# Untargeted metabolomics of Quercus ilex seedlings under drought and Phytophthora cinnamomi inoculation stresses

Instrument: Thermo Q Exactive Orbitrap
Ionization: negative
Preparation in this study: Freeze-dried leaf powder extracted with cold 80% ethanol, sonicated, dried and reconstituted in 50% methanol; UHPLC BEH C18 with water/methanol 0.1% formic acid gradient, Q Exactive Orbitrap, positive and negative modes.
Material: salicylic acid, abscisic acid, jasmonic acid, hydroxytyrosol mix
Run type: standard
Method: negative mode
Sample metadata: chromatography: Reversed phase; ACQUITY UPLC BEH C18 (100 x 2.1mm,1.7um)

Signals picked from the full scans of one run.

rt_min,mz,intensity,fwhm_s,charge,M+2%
13.47,278.8552,3.7e5,24,-,-
13.47,324.8601,2.5e5,37,-,-
13.47,241.8970,2.3e5,8,-,-
13.47,265.8683,1.9e5,26,-,-
13.47,542.7282,1.9e5,17,-,-
13.47,233.8601,1.8e5,30,-,-
13.47,341.3370,1.8e5,14,-,-
13.47,532.7935,1.8e5,15,-,-
13.47,322.8259,1.7e5,25,-,-
13.47,564.7104,1.5e5,23,-,-
13.47,401.7960,1.5e5,20,-,-
13.47,393.7883,1.3e5,22,-,-
13.47,341.8166,1.2e5,14,-,-
13.47,227.9033,1.1e5,16,-,-
13.48,465.7939,1.2e6,27,-,-
13.48,196.9505,6.4e5,59,-,-
13.48,541.7886,6.3e5,38,-,-
13.48,296.8461,5.7e5,25,-,-
13.48,363.8453,5.0e5,38,-,-
13.48,354.8502,4.8e5,38,-,-
13.48,434.8168,3.6e5,20,-,-
13.48,243.8960,2.9e5,51,-,-
13.48,432.7727,2.5e5,25,-,-
13.48,444.8197,2.2e5,18,-,-
13.48,639.7654,1.9e5,38,-,-
13.48,114.9515,1.8e5,40,-,-
13.48,149.0453,1.6e5,14,-,-
13.48,301.8844,1.5e5,11,-,-
13.48,153.9123,1.2e5,28,-,-
13.48,241.8604,1.1e5,32,-,-
13.48,330.8243,1.0e5,17,-,-
13.49,327.8235,2.3e5,21,-,-
13.49,456.7987,1.9e5,28,-,-
13.49,225.9173,1.3e5,11,-,-
13.49,255.8773,1.1e5,18,-,-
13.49,431.1917,1.0e5,11,-,-
13.49,385.8271,9.1e4,6,-,-
13.49,330.8608,8.2e4,25,-,-
13.51,240.8589,1.9e5,29,-,-
13.51,356.8241,1.7e5,15,-,-
13.51,199.9399,1.6e5,27,-,-
13.51,188.8876,1.6e5,60,-,-
13.51,453.7674,1.3e5,21,-,-
13.52,391.8402,1.2e6,38,-,-
13.52,256.8736,8.3e5,41,-,-
13.52,585.7527,3.6e5,19,-,-
13.52,242.8926,2.7e5,42,-,-
13.52,103.0399,2.3e5,49,-,-
13.52,236.8610,1.8e5,27,-,-
13.52,270.8800,1.6e5,15,-,-
13.52,616.6814,1.6e5,20,-,-
13.52,376.8322,1.6e5,45,-,-
13.52,594.7000,1.4e5,38,-,-
13.52,412.8708,1.4e5,38,-,-
13.52,503.7915,1.1e5,12,-,-
13.52,295.8487,1.1e5,11,-,-
13.52,200.9402,8.6e4,10,-,-
13.54,441.8230,7.4e5,46,-,-
13.54,205.9018,3.4e5,37,-,-
13.54,96.5184,2.8e5,17,-,-
13.54,97.4233,2.7e5,8,-,-
13.54,242.8955,2.4e5,48,-,-
13.54,394.8228,1.6e5,12,-,-
13.54,320.8250,1.2e5,8,-,-
13.54,259.0221,1.2e5,29,-,-
13.54,281.8456,1.1e5,13,-,-
13.54,347.7829,9.9e4,17,-,-
13.54,390.7916,9.0e4,15,-,-
13.54,145.9235,8.6e4,7,-,-
13.55,113.5567,5.4e5,16,-,-
13.55,112.4185,5.3e5,9,-,-
13.55,203.9060,4.8e5,30,-,-
13.55,206.8991,3.3e5,40,-,-
13.55,242.8595,2.4e5,46,-,-
13.55,390.3256,1.6e5,19,-,-
13.55,554.7757,1.3e5,12,-,-
13.55,319.8263,1.2e5,36,-,-
13.55,235.0457,1.1e5,20,-,-
13.56,512.7390,2.0e5,21,-,-
13.56,208.9308,1.0e5,5,-,-
13.58,202.9070,4.5e5,48,-,-
13.59,284.8685,6.3e5,46,-,-
13.59,302.8788,1.6e5,33,-,-
13.59,263.1287,1.6e5,54,-,-
13.59,185.9021,1.4e5,24,-,-
13.59,244.8616,1.3e5,7,-,-
13.59,221.0550,1.3e5,20,-,-
13.59,196.9326,1.1e5,33,-,-
13.59,96.9385,1.0e5,7,-,-
13.59,282.8726,9.5e4,5,-,-
13.60,334.8509,2.7e5,39,-,-
13.60,490.7574,1.8e5,37,-,-
13.60,259.8488,1.1e5,29,-,-
13.60,353.8547,1.1e5,17,-,-
13.60,112.9588,1.0e5,11,-,-
13.60,267.0721,9.1e4,11,-,-
13.62,96.5192,2.3e5,11,-,-
13.62,183.8864,1.9e5,29,-,-
13.62,176.9278,1.1e5,38,-,-
13.62,281.8842,1.0e5,16,-,-
